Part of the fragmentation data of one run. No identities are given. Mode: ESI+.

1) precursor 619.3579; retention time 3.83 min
TOP	229.153 / 344.180
HIGH	199.103 / 199.142 / 213.157 / 227.105 / 245.126 / 312.232 / 345.181 / 455.264 / 457.257 / 583.324
MID	211.141 / 217.124 / 230.152 / 231.150 / 246.127 / 540.012

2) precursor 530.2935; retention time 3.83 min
TOP	229.154
HIGH	530.295
MID	155.079 / 213.115 / 215.127 / 244.134 / 255.112 / 257.124 / 288.182 / 360.201 / 376.217 / 512.262
LOW	95.065 / 183.147 / 217.125 / 229.093 / 241.151 / 341.102

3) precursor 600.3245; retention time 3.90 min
TOP	229.154 / 360.191
HIGH	116.068 / 183.149 / 215.136 / 230.111 / 231.122 / 247.116 / 263.139 / 361.187 / 372.153 / 485.246 / 600.322
MID	179.053 / 230.150 / 309.144 / 456.220 / 598.295

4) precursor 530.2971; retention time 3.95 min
TOP	229.153 / 530.294
HIGH	230.158
MID	126.082 / 179.072 / 197.130 / 200.132 / 245.126 / 255.111 / 256.124 / 257.146 / 257.175 / 283.120 / 313.179 / 326.205 / 371.192 / 397.185
LOW	344.197

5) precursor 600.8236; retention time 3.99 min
TOP	229.154
HIGH	383.226 / 411.219 / 412.228
MID	116.069 / 120.082 / 217.131 / 230.115 / 230.154 / 245.127 / 263.136 / 286.166 / 384.231 / 399.197 / 408.183 / 411.159 / 530.289 / 574.283

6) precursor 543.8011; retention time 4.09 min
TOP	116.070
HIGH	229.155
MID	223.143 / 233.145 / 245.128 / 261.132 / 283.099 / 326.205 / 337.164
LOW	227.117 / 245.110 / 246.154 / 251.140 / 267.123 / 295.124 / 358.193 / 392.167 / 533.232

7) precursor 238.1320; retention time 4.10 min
TOP	238.132
MID	163.074
LOW	105.024 / 106.034 / 117.094 / 121.074 / 122.079 / 130.052 / 164.042 / 164.076 / 197.111 / 222.108

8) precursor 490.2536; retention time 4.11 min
TOP	229.153
MID	359.162 / 490.252
LOW	117.073 / 118.075 / 214.094 / 223.130 / 226.123 / 229.118 / 230.105 / 230.150 / 263.141 / 280.142 / 359.135 / 409.285 / 413.700 / 430.178 / 476.258

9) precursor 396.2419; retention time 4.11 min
TOP	229.154
HIGH	197.131 / 204.066 / 212.114 / 213.111 / 223.084 / 230.158 / 280.189 / 325.155 / 353.194 / 367.249
MID	185.099 / 195.078 / 263.182 / 269.083 / 326.204 / 327.063 / 354.184

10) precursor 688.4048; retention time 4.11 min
TOP	229.154 / 344.186 / 688.406
HIGH	199.107 / 211.140 / 222.126 / 245.129 / 250.119 / 455.256 / 583.318
MID	169.130 / 209.094 / 230.166 / 244.133 / 326.178 / 326.207 / 343.174 / 584.324

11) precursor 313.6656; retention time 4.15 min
TOP	273.134
HIGH	116.069
MID	178.060 / 188.046 / 206.057 / 274.137 / 301.128
LOW	160.051 / 183.147 / 200.159 / 205.077 / 211.145 / 273.082 / 275.124 / 277.206 / 278.218 / 295.229 / 302.123

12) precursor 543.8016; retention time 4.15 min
TOP	116.071
HIGH	207.116 / 229.154
MID	118.084 / 185.164 / 213.084 / 214.150 / 244.132 / 245.116 / 245.134 / 245.183 / 255.115 / 263.141 / 312.160 / 337.225 / 360.184 / 377.193 / 475.224

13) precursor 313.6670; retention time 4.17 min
TOP	273.130
HIGH	160.053 / 301.132
MID	116.069 / 126.101 / 149.125 / 154.147 / 155.107 / 178.057 / 185.062 / 205.067 / 250.091 / 274.132 / 277.216 / 282.121 / 287.135
LOW	159.098 / 301.099

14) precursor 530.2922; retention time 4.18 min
TOP	229.152
HIGH	230.154 / 530.294
MID	147.076 / 161.124 / 183.152 / 188.152 / 199.122 / 201.115 / 213.156 / 217.133 / 227.117 / 229.098 / 275.178 / 285.130 / 337.228 / 472.226 / 474.254

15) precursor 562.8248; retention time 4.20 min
TOP	199.145 / 344.178
HIGH	101.079 / 171.144 / 199.106 / 217.130 / 225.126 / 227.103 / 229.151 / 245.119 / 345.178 / 455.265 / 472.259
MID	230.110 / 326.159 / 337.082 / 341.179 / 482.220

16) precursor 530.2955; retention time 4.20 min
TOP	229.150 / 530.297
HIGH	155.080 / 320.188 / 326.205 / 528.340
MID	172.076 / 181.100 / 189.103 / 214.125 / 216.118 / 230.145 / 245.153 / 254.203 / 270.175 / 291.093 / 382.124 / 527.258

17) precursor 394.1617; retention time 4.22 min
TOP	394.162
MID	115.082 / 116.071 / 132.104 / 234.143 / 244.126 / 248.156 / 288.134 / 304.128 / 316.126 / 334.127 / 334.156
LOW	149.020 / 155.077 / 197.120 / 201.129 / 330.152 / 376.139

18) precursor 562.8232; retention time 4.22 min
TOP	344.181
HIGH	199.143 / 227.100 / 229.114 / 263.130 / 342.178 / 455.259
MID	118.082 / 199.106 / 215.137 / 217.131 / 229.151 / 230.114 / 233.161 / 247.108 / 264.141 / 290.050 / 473.259

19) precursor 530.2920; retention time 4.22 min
TOP	229.154 / 530.294
HIGH	217.136 / 239.119
MID	116.068 / 177.099 / 185.060 / 186.081 / 227.109 / 230.159 / 245.123 / 265.117 / 271.135 / 299.138 / 302.160 / 380.140 / 387.221 / 528.296

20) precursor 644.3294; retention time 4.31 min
TOP	229.152
MID	230.159 / 340.188 / 388.187 / 644.337
LOW	116.070 / 213.062 / 213.122 / 229.101 / 244.128 / 255.113 / 257.146 / 283.104 / 344.164 / 360.199 / 380.164 / 416.186 / 417.183

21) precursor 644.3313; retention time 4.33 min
TOP	229.152
HIGH	644.331
MID	213.118 / 230.155 / 245.112 / 257.143 / 283.107 / 340.172 / 416.177 / 465.254 / 494.232 / 624.303
LOW	229.110 / 288.120 / 326.200 / 342.235 / 360.196 / 493.241

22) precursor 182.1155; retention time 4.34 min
TOP	182.114
MID	156.135 / 163.077 / 164.070
LOW	159.893

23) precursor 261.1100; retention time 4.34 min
TOP	161.110 / 209.139 / 222.151

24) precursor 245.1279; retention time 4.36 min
TOP	227.162 / 245.124
MID	209.152
LOW	199.598

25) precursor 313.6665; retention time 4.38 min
TOP	273.134
HIGH	116.070 / 274.133
MID	117.074 / 161.077 / 168.086 / 188.047 / 200.157 / 206.021 / 211.122 / 212.099 / 217.077 / 231.132 / 241.104 / 260.114 / 295.116 / 301.122 / 302.129

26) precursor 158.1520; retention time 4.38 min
TOP	158.151
MID	102.087
LOW	126.055

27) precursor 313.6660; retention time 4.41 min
TOP	116.068 / 273.135
MID	115.091 / 117.080 / 155.063 / 183.146 / 188.050 / 193.140 / 262.103 / 267.042 / 273.169 / 274.119 / 275.145 / 277.158 / 301.126
LOW	133.153 / 181.120 / 206.059

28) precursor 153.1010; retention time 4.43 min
TOP	153.098
MID	124.064

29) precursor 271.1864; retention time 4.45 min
TOP	211.144
HIGH	144.008 / 153.035 / 229.167 / 229.211 / 252.228
MID	206.885

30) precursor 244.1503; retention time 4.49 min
TOP	198.148
HIGH	183.178
MID	132.100 / 165.161 / 199.149
LOW	83.093 / 115.082 / 120.077 / 169.129 / 203.139 / 207.176 / 225.108

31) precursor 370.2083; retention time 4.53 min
TOP	229.151 / 273.134
HIGH	206.052 / 301.126
MID	178.063 / 183.146 / 188.043 / 211.144 / 274.145 / 302.130
LOW	86.096 / 116.073 / 160.050 / 185.109 / 230.147 / 230.171 / 231.083 / 274.114

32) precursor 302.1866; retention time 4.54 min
TOP	302.185
MID	111.034 / 118.086 / 136.116 / 165.090 / 187.114 / 190.942 / 200.120 / 202.116 / 215.153 / 225.112 / 257.184 / 258.206 / 294.067
LOW	213.126 / 261.124

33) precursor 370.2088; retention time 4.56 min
TOP	229.153 / 301.126
HIGH	273.136 / 302.117
MID	86.088 / 101.059 / 159.039 / 160.052 / 205.074 / 206.043 / 212.101 / 230.152 / 252.104 / 273.092 / 274.117 / 315.039 / 350.272 / 351.039

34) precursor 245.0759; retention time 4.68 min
TOP	245.077
MID	120.081
LOW	159.081 / 204.098

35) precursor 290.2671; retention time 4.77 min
TOP	290.267
MID	116.071 / 117.071 / 178.135 / 205.094 / 229.035 / 238.004 / 242.222 / 242.246
LOW	243.259 / 245.759 / 267.104

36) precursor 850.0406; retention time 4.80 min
TOP	808.001
MID	299.925 / 850.034
LOW	229.152 / 248.918 / 321.168 / 331.159 / 344.196 / 543.980 / 563.965 / 564.977 / 581.078 / 635.969 / 640.785 / 807.911 / 808.999 / 809.033 / 815.355

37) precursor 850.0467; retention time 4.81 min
TOP	808.001
HIGH	850.036
MID	227.927 / 655.968 / 675.974 / 809.001
LOW	211.150 / 245.935 / 250.919 / 253.122 / 276.114 / 422.067 / 472.942 / 523.952 / 543.934 / 643.337 / 807.900 / 808.850

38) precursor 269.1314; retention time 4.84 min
TOP	269.133
LOW	188.870 / 191.215 / 199.201 / 211.141 / 235.134 / 237.109 / 247.230 / 252.054

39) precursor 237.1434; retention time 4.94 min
TOP	237.147
MID	102.057
LOW	208.172

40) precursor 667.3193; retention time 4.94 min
TOP	292.107
HIGH	264.112
MID	292.065 / 293.106
LOW	191.094 / 246.126 / 265.099 / 279.161 / 294.121 / 302.146 / 330.220 / 331.192 / 351.177 / 440.239 / 469.208 / 474.253 / 490.043 / 510.311

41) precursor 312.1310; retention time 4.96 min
TOP	312.129
HIGH	266.133
MID	167.060 / 185.072 / 235.147 / 267.120 / 277.206 / 307.065
LOW	115.078 / 127.143 / 167.039 / 213.154 / 241.201 / 244.880 / 248.112 / 295.049 / 310.140 / 310.207

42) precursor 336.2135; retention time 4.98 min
TOP	182.078
MID	115.079 / 116.072 / 119.047 / 123.044 / 127.078 / 136.072 / 137.079 / 148.060 / 167.092 / 167.157 / 182.048 / 183.083
LOW	99.037 / 170.038 / 196.144 / 275.153 / 290.232

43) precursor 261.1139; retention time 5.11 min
TOP	261.113
HIGH	239.023
MID	101.062 / 156.107 / 219.096 / 233.128 / 259.162

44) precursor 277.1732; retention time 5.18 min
TOP	277.173
MID	82.024 / 83.021 / 149.022 / 180.055 / 205.004 / 205.077
LOW	80.951 / 211.141 / 217.061 / 271.993

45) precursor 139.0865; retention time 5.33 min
TOP	139.084
MID	121.078
LOW	91.048 / 108.065 / 109.055 / 116.974 / 120.035

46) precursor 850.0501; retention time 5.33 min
TOP	808.004
MID	543.953 / 675.984 / 809.010
LOW	201.122 / 212.894 / 236.955 / 238.923 / 244.125 / 278.081 / 319.935 / 388.959 / 392.150 / 502.008 / 563.967 / 677.013 / 695.993 / 727.333

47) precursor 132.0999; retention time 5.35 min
TOP	132.102
HIGH	86.098

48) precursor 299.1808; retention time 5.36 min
TOP	299.183
MID	127.103 / 171.100 / 198.114 / 230.150 / 239.082 / 249.135 / 253.178 / 257.259 / 279.232 / 283.037 / 289.093
LOW	177.152 / 198.091 / 239.109

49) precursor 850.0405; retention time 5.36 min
TOP	808.004
HIGH	809.014 / 850.041
MID	247.930 / 299.930 / 471.950 / 527.127 / 675.976 / 807.892
LOW	232.910 / 233.070 / 236.936 / 246.094 / 451.962 / 527.187 / 543.957 / 563.895 / 808.964

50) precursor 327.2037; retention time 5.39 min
TOP	327.202
HIGH	309.201
MID	164.120 / 182.084 / 187.118 / 219.118 / 227.079 / 239.125 / 244.119 / 273.193 / 303.281 / 305.119 / 309.151 / 311.109 / 318.150 / 321.027
LOW	154.947 / 172.164

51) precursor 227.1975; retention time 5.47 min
TOP	227.197
MID	107.089 / 113.039 / 181.096 / 209.187
LOW	81.082 / 180.199

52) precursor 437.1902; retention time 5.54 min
TOP	437.195
MID	189.041 / 197.948 / 204.097 / 257.185 / 321.126 / 324.223 / 353.034 / 384.110 / 393.093
LOW	219.985 / 275.186 / 347.884 / 378.120 / 380.113

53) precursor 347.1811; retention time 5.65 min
TOP	103.037 / 229.150 / 279.099
HIGH	116.045 / 211.106 / 226.966 / 269.019 / 287.193 / 342.694
MID	344.826

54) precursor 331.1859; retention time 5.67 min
TOP	331.187
MID	120.964 / 207.127 / 217.020 / 277.215 / 312.270 / 319.096 / 325.086

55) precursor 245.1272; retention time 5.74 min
TOP	245.123
MID	95.076 / 170.087 / 172.109
LOW	243.251

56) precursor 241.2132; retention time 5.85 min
TOP	241.211
MID	212.870 / 225.115
LOW	110.070

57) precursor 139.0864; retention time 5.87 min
TOP	121.075 / 139.089
MID	112.041

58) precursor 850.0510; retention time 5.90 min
TOP	807.998
MID	244.913 / 245.935 / 248.886 / 296.801 / 299.937 / 315.149 / 319.879 / 337.954 / 361.956 / 543.961 / 583.975 / 609.910 / 660.989 / 675.981 / 693.996 / 807.912 / 809.003

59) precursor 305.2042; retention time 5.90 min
TOP	305.206
MID	107.955 / 180.970 / 268.229 / 269.248 / 289.225 / 303.141
LOW	212.210

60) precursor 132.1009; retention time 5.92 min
TOP	132.099
HIGH	86.097
MID	87.104 / 122.015

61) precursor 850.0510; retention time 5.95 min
TOP	807.990
MID	227.928 / 313.005 / 809.001 / 850.052
LOW	236.951 / 270.957 / 368.972 / 411.954 / 423.132 / 455.195 / 675.832 / 675.990 / 676.971 / 689.697 / 695.316 / 786.420 / 810.014

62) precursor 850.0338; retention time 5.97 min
TOP	807.995
MID	268.898 / 319.935 / 675.991 / 809.018 / 811.035 / 850.045
LOW	175.984 / 228.900 / 245.935 / 299.924 / 339.947 / 358.908 / 440.989 / 451.935 / 534.216 / 642.103 / 807.904

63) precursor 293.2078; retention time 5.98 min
TOP	221.111 / 233.116
HIGH	80.948 / 252.871 / 257.243
MID	203.086 / 277.178

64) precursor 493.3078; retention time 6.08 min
TOP	493.311
MID	242.298
LOW	169.094 / 219.111 / 261.048 / 294.055 / 371.167 / 411.202 / 433.245 / 454.993 / 491.298

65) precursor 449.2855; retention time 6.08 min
TOP	449.283
MID	87.041 / 183.990 / 254.919 / 308.247 / 348.196 / 433.059 / 447.315
LOW	116.067 / 211.140 / 268.806 / 305.211 / 323.206 / 370.168 / 404.907 / 408.142 / 411.144 / 437.162

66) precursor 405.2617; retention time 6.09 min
TOP	132.079 / 150.062 / 382.245
HIGH	118.089 / 343.148 / 354.968 / 403.239 / 403.270
MID	243.970

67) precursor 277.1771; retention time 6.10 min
TOP	235.170 / 277.175
HIGH	221.120
MID	148.082 / 157.092 / 160.117 / 160.202 / 164.080 / 173.149 / 178.071 / 179.093 / 201.123 / 204.110 / 219.135 / 236.167
LOW	182.968 / 203.108

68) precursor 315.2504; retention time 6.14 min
TOP	315.253
HIGH	127.146
MID	175.117 / 177.170 / 179.139 / 181.161 / 196.171 / 204.168 / 243.212 / 255.024 / 263.253 / 290.997 / 294.022 / 295.059 / 295.222 / 296.227 / 301.151
LOW	212.958

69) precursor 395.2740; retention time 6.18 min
TOP	393.311
HIGH	236.998 / 393.110 / 393.187
MID	106.968

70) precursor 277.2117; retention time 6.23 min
TOP	277.212
MID	230.905
LOW	96.925 / 116.074 / 253.126 / 255.133 / 259.056

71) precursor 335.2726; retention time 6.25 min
TOP	138.908 / 261.233 / 289.277 / 316.002
HIGH	161.086 / 219.111 / 233.200 / 247.151 / 317.263

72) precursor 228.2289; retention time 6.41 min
TOP	181.097 / 211.108 / 228.229
MID	86.059 / 103.079 / 111.067 / 124.042 / 125.117 / 135.115 / 169.095 / 182.087 / 183.109 / 193.156 / 209.083 / 210.089 / 212.944
LOW	105.063 / 209.042

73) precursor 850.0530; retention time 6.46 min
TOP	807.988
MID	232.931 / 299.913 / 432.948 / 451.947 / 562.956 / 563.983 / 567.197 / 583.979 / 603.941 / 675.917 / 808.998 / 850.048
LOW	175.975 / 291.939 / 432.917 / 600.057 / 675.980

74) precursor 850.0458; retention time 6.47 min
TOP	808.003
MID	228.908 / 256.963 / 276.939 / 292.901 / 297.945 / 303.763 / 312.203 / 319.926 / 339.933 / 342.945 / 360.781 / 655.955 / 695.997 / 807.940 / 808.987 / 809.041
LOW	430.251

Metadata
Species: Staphylococcus pasteuri
Instrument: maXis
Run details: setting: healthy human skin isolate; extract: methanol; medium: Tryptic Soy Broth; material: bacterial culture supernatant extract
Data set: Staphylococcus healthy skin isolates
